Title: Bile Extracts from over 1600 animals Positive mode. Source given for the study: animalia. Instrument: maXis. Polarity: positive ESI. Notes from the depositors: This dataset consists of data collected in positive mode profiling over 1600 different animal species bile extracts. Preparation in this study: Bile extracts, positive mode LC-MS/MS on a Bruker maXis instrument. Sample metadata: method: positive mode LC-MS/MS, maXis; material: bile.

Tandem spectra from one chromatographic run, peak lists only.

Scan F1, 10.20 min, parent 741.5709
m/z rel_int
741.5704 100
603.4961 32
195.0982 13
597.4908 12
169.0459 12
487.3212 11
465.3690 11
515.3560 11
205.0863 9
604.4992 9
460.3111 8
547.4746 8
739.5245 8
471.3130 8
489.3490 8
487.3554 7
461.3242 7
739.5936 7
548.4857 6
238.2317 6
459.3039 6
519.3762 6
739.4755 6
462.3075 6
101.0589 6
200.9549 6
739.4188 6
95.0855 6
97.1030 6
247.2362 5
221.1208 5
575.5140 5
576.5003 5
517.3774 5
439.3120 5
347.2543 5

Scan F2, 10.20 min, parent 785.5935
m/z rel_int
785.5907 100
783.5721 56
715.5609 26
503.3271 17
718.5375 14
529.3441 13
717.5385 13
211.0933 11
109.0997 11
531.3963 10
505.3506 10
782.5382 10
146.9836 9
599.5082 9
782.5803 9
531.3317 9
265.1495 8
211.0606 7
505.2383 7
225.1103 7
527.3293 7
561.3893 7
509.3982 7
715.5152 6
617.5256 6
216.9240 6
503.2418 6
279.1627 5
269.1258 5
241.1420 5
227.1314 5
266.1750 5
477.3320 5
184.0726 5
538.3783 5
716.5181 5

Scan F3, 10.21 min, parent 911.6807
m/z rel_int
911.6940 100
909.6544 42
909.7119 26
908.6703 18
655.4680 10
907.6804 9
841.6883 8
659.4669 8
841.6224 8
226.9505 7
333.2007 7
843.7103 7
842.6713 6
335.1935 6
656.4465 6
657.4729 6
844.6571 5
907.5818 5
216.9227 5
367.2210 5
843.6226 5
327.2321 5
642.3973 5
641.4838 5
497.2956 5
391.1712 4
629.4836 4
845.6580 4
614.4696 4
653.4751 4
909.3796 4
351.2167 4
908.5657 4
587.4632 4
335.1543 4
359.2737 4

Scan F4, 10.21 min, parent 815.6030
m/z rel_int
815.6038 100
813.6313 56
267.1241 18
812.5996 14
557.4243 12
239.0986 10
813.4787 10
293.2076 10
291.1911 9
585.4412 9
715.5649 8
747.5801 8
184.0797 8
811.6112 8
253.1120 8
297.1512 7
321.2347 7
587.3939 7
811.5781 7
265.1750 7
265.1107 7
158.9664 6
559.3813 6
515.4113 6
95.0898 6
558.3953 6
559.4324 6
562.3857 5
812.5386 5
746.6060 5
325.1963 5
505.3507 5
267.0643 5
507.3986 5
319.2215 5
560.3867 5

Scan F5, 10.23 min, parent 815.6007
m/z rel_int
815.6037 100
813.6446 71
813.5413 26
267.1143 14
265.1714 14
812.6183 12
561.3559 12
811.5448 11
559.3640 11
811.6094 11
745.5425 11
269.1226 10
293.1237 10
587.3845 9
263.1555 8
813.4185 8
587.4382 8
295.1363 8
291.1968 8
812.5698 8
559.4349 7
253.1056 7
534.3269 7
585.4443 6
631.4850 6
557.4191 6
265.1317 6
517.3577 6
323.1849 6
326.1862 6
563.4243 6
529.3840 6
535.3553 6
247.0876 5
285.2229 5
292.1993 5

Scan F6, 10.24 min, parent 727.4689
m/z rel_int
591.4927 100
685.4398 43
592.4962 34
686.4341 18
686.4003 15
158.9626 14
591.3831 14
593.4907 13
503.3336 11
181.0902 9
209.1161 9
95.0822 9
687.4431 8
685.3311 8
475.3190 7
499.3383 7
447.3192 7
591.3281 7
233.1243 6
175.1076 6
603.4550 6
725.4871 6
541.4637 6
143.0701 6
195.0484 5
475.2783 5
135.1217 5

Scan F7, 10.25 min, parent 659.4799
m/z rel_int
591.4924 100
592.4984 52
592.4542 16
591.3988 9
291.1890 7
593.5007 6
589.4716 6
659.4896 5
313.2720 5
301.2124 4
656.5404 4
287.1750 3
329.2341 3
387.2423 3
273.1536 3
195.0946 3

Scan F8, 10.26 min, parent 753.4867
m/z rel_int
617.5070 100
618.5090 49
619.4956 11
158.9575 6
751.5712 6
529.3951 4
475.2892 4
327.2182 4
527.3280 3
211.0836 3
261.1391 3
751.4753 3
301.2135 3
251.1031 3
513.3708 3
751.5266 3
749.5657 3
135.0929 3
615.4679 3
227.0922 3
519.4445 3
539.4052 2
265.1845 2
389.2016 2
575.4905 2

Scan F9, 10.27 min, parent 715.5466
m/z rel_int
715.5428 100
491.3199 19
644.5319 11
645.5294 11
167.0720 9
713.4813 9
487.3222 8
489.3507 8
461.3288 7
195.0997 7
549.4900 7
713.5347 6
349.2287 6
225.1067 6
459.2973 6
591.4843 6
311.2558 6
469.3465 5
195.0493 5
462.3261 5
489.3011 5
551.5054 5
571.4955 5
713.5747 5
181.0827 5
173.1190 5
351.1588 5
644.3984 5
439.3359 5
646.5284 5
463.3048 5
437.3224 4
433.2889 4
592.4939 4
475.2968 4
586.4879 4

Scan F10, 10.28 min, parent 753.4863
m/z rel_int
617.5087 100
618.5190 39
619.5190 12
750.5670 6
293.2920 4
751.5646 4
207.1011 4
221.0832 3
407.2452 3
131.1116 3
448.3317 3
616.5074 3
751.6216 3
205.0552 3
620.5163 3
529.4099 3
686.4213 3
211.0935 3
261.1289 3
530.3293 3
135.0062 3
238.1287 3
475.3163 3
686.6425 3

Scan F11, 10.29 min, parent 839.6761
m/z rel_int
583.4366 100
611.4496 93
835.6325 87
226.9552 86
837.6091 83
263.1572 79
321.2150 73
265.1801 72
293.2070 72
291.1949 71
557.4171 62
317.1893 61
585.4505 61
587.4387 59
267.1230 55
711.5218 55
247.1291 53
362.9348 53
521.4479 52
550.5074 52
769.5552 52
289.1774 48
335.2424 47
770.5985 47
549.4493 46
561.3647 46
556.3311 46
586.3989 45
588.4679 45
836.6583 45
321.1588 45
557.3481 45
615.4305 45
279.1992 44
281.1266 44
586.4541 43

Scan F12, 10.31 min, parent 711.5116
m/z rel_int
643.5261 100
644.5270 54
645.5195 21
327.2299 5
643.3755 5
646.4606 4
643.3267 4
645.3825 4
644.4078 3
404.2793 3
437.3015 3
433.2775 3
181.0815 3

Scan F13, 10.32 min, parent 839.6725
m/z rel_int
839.6723 100
837.5875 14
557.4024 13
769.5767 11
291.1821 11
837.6285 10
226.9562 10
583.4163 10
613.4799 9
317.2018 8
585.4175 7
263.1534 7
611.4572 7
836.5529 7
586.3794 6
265.1866 6
522.4432 6
321.2245 5
559.4308 5
836.6111 5
835.5999 5
291.1540 5
771.5602 5
521.4363 5
320.2294 5
560.4219 5
293.2085 5
333.2054 5
362.9333 5
587.4741 5
295.1417 4
557.3398 4
109.0934 4
125.1286 4
584.4534 4
768.6104 4

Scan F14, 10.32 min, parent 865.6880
m/z rel_int
865.6931 100
226.9535 44
317.2084 25
863.6135 21
862.6422 20
583.4263 17
319.2160 15
861.7169 15
158.9685 13
861.5563 11
609.4333 11
731.5522 11
795.5569 10
291.1967 10
311.1508 10
732.5564 9
861.6391 8
555.3926 8
612.4478 8
281.0984 8
179.1419 8
585.4550 8
247.0826 7
291.1595 7
299.1135 7
611.4572 7
311.2528 7
637.4478 6
345.2496 6
583.3052 6
584.4370 6
638.4803 6
863.5453 6
380.7727 6
361.2247 5
616.5037 5

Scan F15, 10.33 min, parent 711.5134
m/z rel_int
643.5312 100
644.5248 40
645.5396 10
645.5022 9
644.4247 5
708.5835 4
302.2150 4
571.4485 4
168.0414 3
433.2871 3
95.0894 3
709.5620 3
519.4442 3
348.2366 3

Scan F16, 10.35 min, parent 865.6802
m/z rel_int
865.6863 100
226.9474 62
862.6702 35
317.2079 29
863.6606 22
158.9622 19
863.6132 15
861.6251 14
862.6055 12
557.4161 11
609.4165 10
611.4349 10
583.4294 10
795.5750 10
639.4484 9
613.4024 9
585.4437 9
862.5486 9
267.1178 8
587.4314 8
585.3900 8
611.4761 8
731.5612 8
221.1479 7
615.4231 7
610.3646 7
289.1889 7
798.5613 7
210.1951 7
263.1469 7
345.2491 7
208.2173 7
730.5553 7
863.4897 6
333.1858 6
558.3849 6

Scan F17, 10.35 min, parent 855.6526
m/z rel_int
855.6438 100
853.6502 85
852.6285 21
852.6749 19
627.4664 18
319.2292 14
631.4629 14
617.5071 13
629.4688 11
226.9599 10
601.4239 10
629.4219 10
853.4681 10
851.6772 9
611.4545 9
216.9104 9
293.2102 9
571.4205 9
613.4351 9
851.6391 9
853.4198 9
309.2384 8
588.4633 8
599.4363 8
587.4354 8
311.1822 8
333.2038 8
851.5972 8
313.2616 8
612.4686 8
361.1940 8
561.4343 8
788.6158 7
309.1350 7
563.5044 7
586.4615 7

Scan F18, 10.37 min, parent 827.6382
m/z rel_int
827.6328 100
825.6122 40
281.1337 19
279.1332 14
824.6000 11
823.6131 11
573.3976 10
335.2324 10
293.1905 9
601.4525 9
601.4113 8
571.4357 8
95.0855 7
545.3467 7
531.4199 7
759.5983 7
599.4592 6
519.3388 6
585.4230 6
560.4007 6
319.2238 6
573.4554 6
585.4547 6
165.0154 6
255.1229 6
293.1439 6
239.0841 5
557.4093 5
587.4751 5
247.1325 5
571.3535 5
601.3546 5
291.1784 5
575.4060 5
569.4394 5
223.1359 5

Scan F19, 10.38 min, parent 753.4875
m/z rel_int
617.5101 100
618.5005 36
619.5004 15
617.4018 8
158.9601 8
751.4226 8
749.5423 7
617.3281 6
233.0859 5
313.2719 5
689.5654 5
97.0477 5
750.4919 4
618.3446 4
493.3607 4
479.3840 4
529.3425 4
335.2435 4
751.5217 4
753.4835 4
617.6158 4
619.4201 4
541.4208 4
615.4004 4
265.1088 3
381.2080 3
575.5132 3
589.3516 3
191.1826 3
263.1604 3
291.1612 3

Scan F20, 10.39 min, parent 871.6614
m/z rel_int
871.6564 100
869.6534 34
868.6957 20
867.6666 18
769.6057 11
645.4890 10
367.2410 10
769.5564 10
226.9550 10
868.6201 8
158.9519 8
801.6025 8
617.4460 7
365.2197 7
587.3745 7
339.1754 7
770.6118 7
646.4890 7
381.2579 6
319.2140 6
379.2382 6
325.1136 6
591.3741 6
631.4515 6
375.2201 5
377.2485 5
616.4418 5
643.4645 5
489.3311 5
353.2056 5
629.4792 5
381.2300 5
321.1636 5
591.4700 5
585.4617 4
647.4670 4

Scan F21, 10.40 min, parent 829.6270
m/z rel_int
827.6464 100
281.1405 15
575.3879 12
291.1813 10
319.2213 10
825.6445 10
826.6229 9
335.2161 9
547.3430 8
825.5672 8
601.4066 8
601.4365 8
571.4379 7
826.5610 7
585.4480 7
310.1712 7
599.4516 7
587.4419 6
279.1221 6
559.4516 6
627.4543 6
282.1458 6
95.0876 6
293.2039 6
546.3981 5
183.0614 5
573.3741 5
309.2032 5
251.1084 5
280.1923 5
277.1042 5
293.1365 5
209.1161 5
587.4861 5
576.3970 5
603.4199 5

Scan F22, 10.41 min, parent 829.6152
m/z rel_int
829.6161 100
827.6396 87
281.1371 25
827.4877 13
335.1951 11
826.6264 10
826.6545 10
825.6077 10
599.4499 10
291.1968 10
335.2186 10
571.4349 8
255.1196 8
575.3964 8
559.3338 8
283.1406 8
573.3900 7
293.2038 7
241.1086 7
601.3993 6
599.3840 6
601.4550 6
211.1968 6
571.3996 6
337.2357 6
576.4147 6
827.3276 6
196.1057 6
602.4309 6
333.2018 6
586.4566 5
547.3405 5
265.1629 5
543.3065 5
572.4104 5
603.4169 5

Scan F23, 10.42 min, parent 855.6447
m/z rel_int
853.6700 100
291.1886 36
852.6544 21
281.1399 13
599.4355 13
851.6252 13
599.4014 12
613.4802 12
337.1719 12
603.4652 12
575.3748 11
216.9220 11
853.5057 11
335.2101 11
602.4259 10
573.3983 10
587.4580 10
627.4604 10
111.0830 10
218.9254 9
603.4203 9
573.4578 9
603.3681 9
293.2143 9
629.4405 8
307.2062 8
319.2147 8
309.1252 8
307.1550 8
853.4266 8
225.1266 8
277.1318 8
601.4330 8
333.2151 7
367.2093 7
265.1799 7

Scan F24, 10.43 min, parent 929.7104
m/z rel_int
929.7010 100
927.7227 81
925.7119 33
926.7092 32
226.9476 23
926.6384 12
158.9676 12
925.6310 11
645.4091 10
673.5170 10
927.5339 9
673.4702 9
243.9398 7
860.6450 7
795.5565 7
687.4581 7
864.6624 7
841.6666 7
843.7017 6
337.2427 6
644.4250 6
289.1769 6
859.6557 6
813.5885 6
158.9516 6
675.4660 6
379.2542 6
647.4717 6
657.4874 6
703.5131 6
861.6750 6
364.2557 5
702.4500 5
815.6012 5
862.6334 5
375.1888 5

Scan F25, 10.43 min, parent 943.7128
m/z rel_int
941.7324 100
941.6699 90
226.9494 61
940.6857 47
939.7343 33
940.7377 30
158.9610 28
216.9198 19
395.2691 15
309.2323 14
677.4538 13
294.9442 13
811.6514 12
227.9370 12
685.4650 12
898.6776 12
939.6527 12
350.1558 11
381.2439 11
309.1964 11
395.2259 11
873.6322 11
586.3757 10
463.2997 10
941.4897 10
179.1457 10
349.1963 10
397.2076 10
661.3774 10
786.5981 10
409.2553 10
597.4653 10
701.4623 10
660.4998 10
450.3076 9
393.2081 9

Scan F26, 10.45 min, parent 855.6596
m/z rel_int
853.6618 100
855.6705 94
281.1283 17
335.2268 13
291.1945 12
319.2248 11
853.5455 11
601.4302 9
627.4320 9
852.6824 8
599.4266 8
335.1962 8
571.4293 8
261.1104 8
852.6229 8
612.4562 8
585.4551 7
627.5010 7
628.4527 7
335.1725 7
631.4614 7
853.8077 7
559.3708 7
337.2145 7
787.6307 7
615.4551 7
291.1627 7
853.4554 7
601.4752 6
851.6119 6
660.4921 6
613.4587 6
617.4670 6
268.1227 5
367.2365 5
613.4236 5

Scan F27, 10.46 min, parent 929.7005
m/z rel_int
927.7175 100
926.7419 40
925.6763 34
926.6566 22
226.9456 17
673.5046 17
859.7043 11
353.2342 9
841.5927 9
381.2323 8
381.2586 8
840.6290 8
861.6815 8
408.2567 8
645.4802 8
325.2132 7
689.5303 7
661.4992 7
180.0452 7
858.6950 7
857.6558 7
547.4014 6
558.3394 6
657.4493 6
815.6223 6
380.2523 6
814.5796 6
382.2344 6
391.2051 6
795.5868 6
643.4699 6
914.6824 6
158.9718 5
381.1916 5
409.2429 5
729.4916 5

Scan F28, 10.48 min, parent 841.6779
m/z rel_int
839.6742 100
291.1951 18
265.1745 16
263.1541 15
585.4355 14
226.9523 14
583.4185 14
226.9305 13
587.3934 12
362.9196 12
321.2401 12
838.6330 11
589.4794 11
158.9602 10
319.2339 10
577.5133 10
317.2135 10
561.3545 10
557.3606 10
253.1033 9
587.4749 9
839.4672 9
559.4308 9
611.4583 9
838.5883 9
267.1071 8
579.5179 8
320.2231 8
294.1332 8
319.2047 7
575.4930 7
225.0966 7
200.9585 7
613.4689 7
222.9807 7
578.5074 7

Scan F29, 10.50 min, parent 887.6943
m/z rel_int
887.6864 100
885.6797 70
226.9495 29
158.9657 21
884.7052 19
884.6819 18
883.6804 18
367.2345 12
659.4791 8
617.5052 8
365.2350 7
645.4894 6
311.1465 6
884.5818 6
393.2555 6
95.0775 5
885.4761 5
661.5033 5
395.2639 5
629.4420 5
817.5748 5
631.4533 4
339.2195 4
353.2442 4
351.2096 4
825.6124 4
365.1998 4
294.9342 4
657.4081 4
817.6248 4
313.2779 4
662.4883 4
619.4102 4
321.2149 4
536.4584 4
617.4174 4

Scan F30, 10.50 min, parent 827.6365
m/z rel_int
827.6362 100
825.6133 17
281.1361 16
335.2151 15
601.4309 13
226.9537 9
824.5894 9
557.4386 9
291.1977 8
225.1092 8
759.5738 8
571.4333 8
757.6038 8
545.3782 7
573.3994 7
266.1489 6
253.1057 6
574.3849 6
757.5227 5
599.4622 5
549.4717 5
265.1613 5
283.1880 5
352.8914 5
211.1969 5
559.4259 5
755.6061 5
102.1318 5
267.1261 5
336.2178 5
825.4957 4
575.4863 4
455.3418 4
320.2221 4
149.1315 4
575.3808 4
